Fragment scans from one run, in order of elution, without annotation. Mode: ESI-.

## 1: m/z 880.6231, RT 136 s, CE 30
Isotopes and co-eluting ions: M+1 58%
806.599:1.00
880.628:0.07

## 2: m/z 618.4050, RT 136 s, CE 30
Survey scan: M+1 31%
169.092:0.10
171.070:0.11
171.102:0.25
199.135:0.58
199.145:0.09
436.278:0.06
436.296:0.17
437.280:0.13
464.316:0.07
618.406:1.00

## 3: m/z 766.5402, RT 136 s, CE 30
303.232:0.23
464.311:0.05
750.543:1.00
766.551:0.63

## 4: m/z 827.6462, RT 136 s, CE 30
752.558:0.11
753.561:1.00

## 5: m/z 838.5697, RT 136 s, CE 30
301.215:0.04
753.556:0.28
764.521:1.00
778.568:0.21

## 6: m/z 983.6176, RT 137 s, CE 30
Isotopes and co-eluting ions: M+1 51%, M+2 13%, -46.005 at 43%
750.539:1.00
822.611:0.40
896.633:0.06

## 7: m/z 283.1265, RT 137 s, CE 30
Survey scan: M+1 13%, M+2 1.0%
59.015:0.26
65.998:0.05
112.075:0.36
121.030:0.12
140.073:0.67
158.083:1.00
201.029:0.24

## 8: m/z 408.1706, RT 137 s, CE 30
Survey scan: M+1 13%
140.074:0.07
158.084:1.00
193.101:0.07

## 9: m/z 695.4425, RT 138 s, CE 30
276.208:0.17
303.226:0.61
303.241:0.35
391.236:0.30
621.386:0.25
621.412:1.00
695.452:0.66

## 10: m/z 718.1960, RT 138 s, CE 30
301.214:0.25
436.276:1.00

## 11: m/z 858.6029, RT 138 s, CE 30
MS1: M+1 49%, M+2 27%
327.232:0.15
739.511:0.04
778.572:0.08
784.570:1.00
858.604:0.23

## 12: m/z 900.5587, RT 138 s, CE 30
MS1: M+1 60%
303.225:0.08
720.468:0.15
720.498:1.00
722.493:0.68
722.532:0.14
723.518:0.06
725.524:0.12
750.532:0.23
750.560:0.06
822.569:0.09
822.603:0.10
826.569:0.04
826.609:0.11
826.640:0.07

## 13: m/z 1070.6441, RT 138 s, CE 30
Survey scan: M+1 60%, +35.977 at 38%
722.508:1.00

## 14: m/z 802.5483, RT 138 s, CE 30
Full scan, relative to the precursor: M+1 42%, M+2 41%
728.559:0.33
750.543:0.11
752.559:1.00

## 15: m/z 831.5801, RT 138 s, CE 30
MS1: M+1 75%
710.524:0.05
752.562:1.00
754.563:0.05
757.590:0.31
781.598:0.09
826.600:0.11
831.569:0.11

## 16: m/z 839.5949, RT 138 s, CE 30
764.513:0.04
765.530:1.00
779.582:0.04

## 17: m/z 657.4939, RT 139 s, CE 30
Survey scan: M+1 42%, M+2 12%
140.014:0.01
577.240:0.01
655.397:0.01
657.501:1.00

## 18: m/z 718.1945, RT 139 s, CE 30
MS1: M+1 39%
301.213:1.00

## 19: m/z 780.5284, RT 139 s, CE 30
301.216:0.29
303.231:0.18
331.261:1.00
332.265:0.09
333.273:0.08
466.337:0.14
720.498:0.98
721.483:0.11
778.119:0.12

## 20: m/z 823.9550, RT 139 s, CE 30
750.543:1.00

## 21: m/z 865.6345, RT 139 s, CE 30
750.536:0.05
791.540:1.00

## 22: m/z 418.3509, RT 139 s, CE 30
59.012:1.00

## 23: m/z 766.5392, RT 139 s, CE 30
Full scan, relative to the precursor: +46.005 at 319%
275.202:0.01
303.230:0.04
317.216:0.01
317.239:0.01
331.260:0.01
716.519:0.02
749.513:0.01
754.542:0.03
754.558:0.01
754.584:0.01
766.549:1.00

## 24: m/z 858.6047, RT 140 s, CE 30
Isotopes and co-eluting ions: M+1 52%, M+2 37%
327.230:0.22
739.515:0.04
750.545:0.15
784.572:1.00
858.601:0.25

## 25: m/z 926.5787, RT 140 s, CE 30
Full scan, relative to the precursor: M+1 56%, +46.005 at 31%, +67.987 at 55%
141.017:0.11
141.052:0.11
303.231:0.24
752.561:1.00
792.511:0.06
792.560:0.64
792.580:0.32
852.648:0.27
866.589:0.07
926.572:0.97

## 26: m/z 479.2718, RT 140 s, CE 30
59.013:0.16
162.021:0.43
245.039:0.14
283.263:1.00
461.282:0.33

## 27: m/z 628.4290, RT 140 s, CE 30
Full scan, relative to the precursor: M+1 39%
267.261:0.02
329.240:0.01
403.255:0.09
436.276:0.02
436.287:0.01
628.430:1.00

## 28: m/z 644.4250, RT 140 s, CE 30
195.107:0.06
199.133:0.31
462.294:0.02
464.307:0.36
628.432:0.26
644.423:1.00

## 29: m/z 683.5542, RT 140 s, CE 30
59.014:0.46
78.956:0.13
102.058:0.66
279.235:0.67
377.233:0.78
377.248:0.68
623.167:0.50
623.527:1.00

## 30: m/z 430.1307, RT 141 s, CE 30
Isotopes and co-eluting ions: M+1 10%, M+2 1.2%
59.019:0.05
66.000:0.12
97.028:0.13
112.038:1.00
119.034:0.05
125.028:0.06

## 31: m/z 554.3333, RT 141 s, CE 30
152.992:0.39
227.797:0.10
228.026:0.11
255.233:1.00
303.227:0.12
480.312:0.46

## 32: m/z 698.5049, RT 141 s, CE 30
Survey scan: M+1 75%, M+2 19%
279.229:0.04
279.245:0.02
495.450:0.09
698.496:1.00

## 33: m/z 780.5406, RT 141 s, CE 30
303.227:0.24
331.268:0.47
332.269:0.07
436.278:0.08
448.295:0.08
476.357:0.06
494.363:0.10
721.478:0.12
728.560:0.32
730.528:0.10
730.576:1.00
730.612:0.20
752.541:0.50
752.573:0.36

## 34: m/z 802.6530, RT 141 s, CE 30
279.231:0.05
728.557:1.00
752.553:0.07

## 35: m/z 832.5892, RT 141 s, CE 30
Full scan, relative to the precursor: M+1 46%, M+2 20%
301.215:0.12
711.530:0.07
712.533:0.09
744.452:0.04
744.550:0.08
755.572:0.05
758.579:1.00
770.599:0.09
780.584:0.06
800.542:0.05

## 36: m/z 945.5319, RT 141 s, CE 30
87.010:0.01
190.033:0.01
201.027:0.01
202.023:0.01
275.192:0.01
675.342:0.02
713.510:0.02
750.537:0.04
752.549:0.03
753.532:0.01
753.556:0.09
753.588:0.01
757.584:0.02
758.543:0.01
758.609:0.02
770.601:0.02
832.568:0.08
832.598:0.03
871.649:0.02
885.572:0.02
945.528:1.00

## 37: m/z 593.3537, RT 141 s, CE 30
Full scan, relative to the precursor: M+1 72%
171.104:0.05
516.303:0.08
534.317:0.11
566.312:0.12
566.347:1.00
593.353:0.34

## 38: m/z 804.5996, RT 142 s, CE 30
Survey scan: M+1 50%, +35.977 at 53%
730.576:1.00
804.598:0.09

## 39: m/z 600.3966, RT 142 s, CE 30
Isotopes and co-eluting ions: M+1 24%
158.081:0.01
239.237:0.04
301.208:0.03
375.233:0.19
516.300:0.03
526.307:0.01
600.400:1.00

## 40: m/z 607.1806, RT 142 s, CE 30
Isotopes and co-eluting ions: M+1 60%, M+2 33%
531.164:1.00
535.184:0.04
563.186:0.11
607.178:0.04

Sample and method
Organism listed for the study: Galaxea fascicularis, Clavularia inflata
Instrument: ABI Sciex 6600 TripleTOF
Run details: method: HILIC, negative mode; material: whole coral holobiont; treatment: control (27 °C); time: 72 h; chromatography: HILIC; ACQUITY UPLC BEH Amide (100 x 2.1mm,1.7um)
Study: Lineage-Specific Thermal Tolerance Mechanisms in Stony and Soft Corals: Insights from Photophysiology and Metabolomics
